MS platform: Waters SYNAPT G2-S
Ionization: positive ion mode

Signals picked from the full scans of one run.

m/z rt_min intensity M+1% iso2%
188.0054 7.56 1.5e3 - -
196.0829 7.56 1.5e3 - -
759.2384 7.56 6.1e2 - -
150.0583 7.56 4.9e2 - -
688.1989 7.56 4.4e2 - -
130.0866 7.56 4.4e2 - -
836.2464 7.56 3.8e2 - -
103.9559 7.56 3.2e2 - -
242.9599 7.62 1.5e3 - -
317.0495 7.70 4.4e2 - -
354.1840 7.75 9.1e2 - -
113.0006 7.75 7.5e2 - -
303.2313 7.75 7.0e2 - -
209.9959 7.75 6.1e2 - -
166.0340 7.75 5.6e2 - -
212.0403 7.75 4.5e2 - -
341.0180 7.75 3.9e2 - -
243.0950 7.83 2.5e3 - -
158.1178 7.83 2.4e3 - -
176.8755 7.83 1.2e3 - -
588.3287 7.83 1.1e3 - -
160.9012 7.83 1.1e3 - -
721.5023 7.83 8.0e2 - -
259.0688 7.83 6.2e2 - -
589.3226 7.83 5.6e2 - -
305.1563 7.83 4.4e2 - -
313.2732 7.83 4.1e2 - -
156.0425 7.89 6.0e3 - -
208.1697 7.89 4.8e3 - -
244.1112 7.89 2.8e3 - -
124.0248 7.89 2.3e3 - -
486.5043 7.89 1.2e3 - -
222.1697 7.89 1.1e3 - -
550.6266 7.89 1.0e3 53 -
534.2950 7.89 9.6e2 - -
371.2282 7.89 6.7e2 - -
321.1288 7.89 6.4e2 - -
256.9656 7.89 6.4e2 - -
364.9036 7.95 4.9e3 - -
348.9293 7.95 4.5e3 - -
332.9566 7.95 2.3e3 - -
178.1442 7.95 2.2e3 - -
203.9316 7.95 1.7e3 - -
170.1657 7.95 8.4e2 - -
428.1881 7.95 7.8e2 - -
260.0729 7.95 7.3e2 - -
461.0821 7.95 6.9e2 - -
285.3354 7.95 6.5e2 - -
181.1702 7.95 6.3e2 - -
156.1503 7.95 6.2e2 - -
226.1439 7.95 6.1e2 - -
562.3120 7.95 5.5e2 - -
327.1998 7.95 5.4e2 - -
166.0974 7.95 5.2e2 - -
366.0955 7.95 5.0e2 - -
444.1621 8.03 3.8e3 - -
168.1501 8.03 3.3e3 - -
189.0183 8.03 2.2e3 - -
477.0553 8.03 1.7e3 - -
219.0434 8.03 1.6e3 - -
457.9598 8.03 1.2e3 - -
326.9399 8.03 1.0e3 - -
124.0872 8.03 9.5e2 - -
259.1282 8.03 8.2e2 - -
395.1667 8.03 5.6e2 - -
348.3302 8.03 4.8e2 - -
163.9690 8.09 6.6e3 - -
184.1447 8.09 6.2e3 - -
273.0060 8.09 6.1e3 - -
400.0220 8.09 3.3e3 - -
147.9918 8.09 1.2e3 - -
109.0771 8.09 6.2e2 - -
564.3546 8.09 3.9e2 - -
174.1128 8.17 2.2e3 - -
310.9628 8.17 2.1e3 - -
120.0451 8.17 2.0e3 - -
125.0717 8.17 1.3e3 - -
666.0239 8.17 1.3e3 - -
376.1030 8.17 1.2e3 - -
576.9670 8.17 7.0e2 - -
185.9601 8.23 5.3e3 - -
686.0108 8.23 4.3e3 - -
848.9831 8.23 4.1e3 - -
833.0110 8.23 3.5e3 - -
160.0973 8.23 3.4e3 - -
435.9812 8.23 3.3e3 - -
451.9551 8.23 2.8e3 - -
169.9863 8.23 2.7e3 - -
233.0631 8.23 2.7e3 - -
281.0492 8.23 2.1e3 - -
560.9968 8.23 1.9e3 - -
326.9456 8.23 1.5e3 - -
489.9109 8.23 1.2e3 - -
688.0053 8.23 1.2e3 - -
294.9872 8.23 1.1e3 - -
835.0063 8.23 1.0e3 - -
420.0024 8.23 1.0e3 - -
707.9914 8.23 9.9e2 - -
187.9578 8.23 6.0e2 - -
182.0817 8.31 6.5e3 - -
